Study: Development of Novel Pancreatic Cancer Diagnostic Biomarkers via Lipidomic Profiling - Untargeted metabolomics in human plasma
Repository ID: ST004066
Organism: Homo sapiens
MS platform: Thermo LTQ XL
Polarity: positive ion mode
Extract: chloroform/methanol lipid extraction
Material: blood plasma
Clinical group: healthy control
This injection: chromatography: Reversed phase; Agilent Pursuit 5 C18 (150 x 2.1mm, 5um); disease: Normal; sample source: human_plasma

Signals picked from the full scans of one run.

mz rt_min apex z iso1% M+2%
205.074 1.40 4.3e6 - - -
145.016 1.40 3.6e6 - - -
191.022 1.41 8.1e5 - - -
229.140 1.47 6.5e6 - - -
207.158 1.48 5.2e6 - - -
224.184 1.48 1.9e6 - - -
359.202 1.51 1.5e6 - - -
391.228 1.51 1.4e6 - - -
121.121 1.55 3.4e7 - - -
405.244 1.63 8.1e5 - - -
373.218 1.63 6.2e5 - - -
398.239 1.70 8.8e6 - - -
377.261 1.70 7.5e6 - - -
393.284 1.73 2.2e7 1 22 -
376.257 1.74 3.5e7 - - -
399.243 1.74 1.9e6 - - -
121.122 1.76 4.0e7 - - -
61.064 1.76 1.1e7 - - -
421.315 1.76 8.5e5 - - -
189.096 2.00 3.0e5 - - -
317.171 2.01 4.7e5 - - -
149.116 2.08 4.8e5 - - -
121.121 2.09 4.0e7 1 7 -
103.111 2.09 1.9e7 1 7 -
79.075 2.09 4.5e6 - - -
135.101 2.09 1.2e6 - - -
316.247 2.09 5.2e5 - - -
62.068 2.09 5.1e5 - - -
392.253 2.14 8.4e5 - - -
121.122 2.15 3.4e7 - - -
83.046 2.15 5.7e5 - - -
409.279 2.15 5.2e5 - - -
199.168 2.23 4.9e5 - - -
121.121 2.40 3.5e7 - - -
157.083 2.40 8.1e5 - - -
244.226 2.40 3.6e5 - - -
121.121 2.48 3.5e7 - - -
195.035 2.50 5.3e5 - - -
274.273 2.72 8.2e5 - - -
149.116 2.72 3.7e5 - - -
